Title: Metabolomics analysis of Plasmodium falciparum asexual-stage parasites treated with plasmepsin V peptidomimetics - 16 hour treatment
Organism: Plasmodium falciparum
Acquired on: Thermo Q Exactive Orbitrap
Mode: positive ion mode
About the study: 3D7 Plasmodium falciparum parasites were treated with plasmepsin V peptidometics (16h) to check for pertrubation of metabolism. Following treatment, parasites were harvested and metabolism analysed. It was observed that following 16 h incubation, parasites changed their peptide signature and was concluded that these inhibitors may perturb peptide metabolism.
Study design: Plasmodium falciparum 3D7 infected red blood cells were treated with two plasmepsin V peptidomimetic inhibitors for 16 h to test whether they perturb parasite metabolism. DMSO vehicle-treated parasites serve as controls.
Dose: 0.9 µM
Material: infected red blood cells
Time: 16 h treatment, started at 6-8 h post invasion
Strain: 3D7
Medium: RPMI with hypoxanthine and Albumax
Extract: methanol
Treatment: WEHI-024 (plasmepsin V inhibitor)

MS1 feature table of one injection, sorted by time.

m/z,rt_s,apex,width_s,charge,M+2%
749.467,243,1.9e5,7,-,-
710.112,244,2.7e5,6,-,-
681.316,244,2.7e5,7,-,-
835.523,244,2.4e5,13,-,-
643.405,245,2.9e5,8,-,-
680.638,245,2.9e5,5,-,-
739.352,245,2.5e5,7,-,-
730.014,246,3.0e5,15,-,-
710.001,246,2.7e5,13,-,-
666.526,246,2.0e5,9,-,-
90.185,246,9.5e4,12,-,-
843.727,247,2.5e5,12,-,-
846.278,247,2.4e5,4,-,-
671.526,248,3.0e5,5,-,-
636.949,248,2.7e5,13,-,-
791.242,248,2.6e5,8,-,-
661.750,248,2.6e5,6,-,-
813.546,248,2.2e5,4,-,-
780.112,248,2.2e5,6,-,-
655.276,248,2.0e5,11,-,-
758.917,248,2.0e5,8,-,-
754.138,248,2.7e5,12,-,-
636.703,248,2.7e5,7,-,-
632.498,248,2.7e5,7,-,-
693.636,249,3.1e5,8,-,-
282.279,249,3.0e5,12,-,-
347.159,249,2.8e5,17,-,-
757.618,249,2.7e5,24,-,-
774.734,249,2.6e5,11,-,-
660.416,249,2.6e5,6,-,-
700.104,249,2.2e5,11,-,-
90.520,249,2.2e5,12,-,-
807.635,249,2.1e5,21,-,-
645.805,250,3.1e5,6,-,-
656.080,250,2.2e5,12,-,-
660.507,250,2.1e5,9,-,-
822.555,251,3.0e5,29,-,-
698.439,251,2.9e5,9,-,-
800.668,251,2.5e5,10,-,-
355.368,251,2.1e5,13,-,-
447.383,251,1.1e5,6,-,-
727.562,252,2.9e5,11,-,-
714.781,252,2.3e5,9,-,-
632.215,253,2.8e5,8,-,-
717.588,253,2.6e5,17,-,-
637.402,253,1.8e5,6,-,-
783.497,253,1.6e5,9,-,-
698.535,254,2.6e5,12,-,-
681.517,254,2.5e5,12,-,-
790.540,255,2.4e5,4,-,-
724.787,255,2.2e5,6,-,-
723.539,256,2.3e5,8,-,-
280.264,256,8.6e4,6,-,-
632.849,257,3.0e5,4,-,-
345.144,257,2.2e5,7,-,-
650.112,257,2.1e5,6,-,-
310.310,257,1.9e5,23,-,-
835.526,257,1.3e5,6,-,-
649.405,258,2.1e5,6,-,-
661.526,258,2.1e5,8,-,-
90.633,258,2.0e5,20,-,-
788.529,258,1.4e5,18,-,-
645.606,259,3.0e5,5,-,-
631.999,259,2.6e5,6,-,-
448.341,259,2.2e5,8,-,-
450.357,259,2.2e5,8,-,-
229.141,259,2.0e5,9,-,-
623.396,259,1.6e5,7,-,-
178.086,259,8.9e4,26,-,-
90.406,259,8.3e4,11,-,-
574.384,259,7.7e4,6,-,-
90.744,259,6.7e4,24,-,-
90.178,259,6.2e4,20,-,-
656.637,259,6.0e4,8,-,-
644.590,260,2.6e5,11,-,-
553.406,260,2.1e5,12,-,-
279.159,260,1.7e5,33,-,-
827.697,260,1.4e5,38,-,-
446.846,260,7.5e4,4,-,-
481.217,260,7.4e4,8,-,-
833.649,261,2.1e5,31,-,-
791.547,261,8.6e4,10,-,-
87.176,261,3.0e5,8,-,-
508.376,261,2.2e5,14,-,-
300.289,261,2.2e5,9,-,-
658.513,261,1.7e5,9,-,-
743.536,261,1.6e5,6,-,-
90.066,261,1.6e5,10,-,-
646.184,261,7.6e4,9,-,-
85.026,261,5.5e4,16,-,-
568.334,262,2.9e5,11,-,-
87.063,262,2.2e5,8,-,-
836.538,262,2.0e5,20,-,-
481.347,262,1.9e5,8,-,-
813.547,263,2.5e5,11,-,-
210.112,263,1.9e5,12,-,-
636.128,263,1.6e5,12,-,-
233.138,263,6.0e4,13,-,-
480.308,264,2.7e5,13,-,-
425.345,264,2.6e5,15,-,-
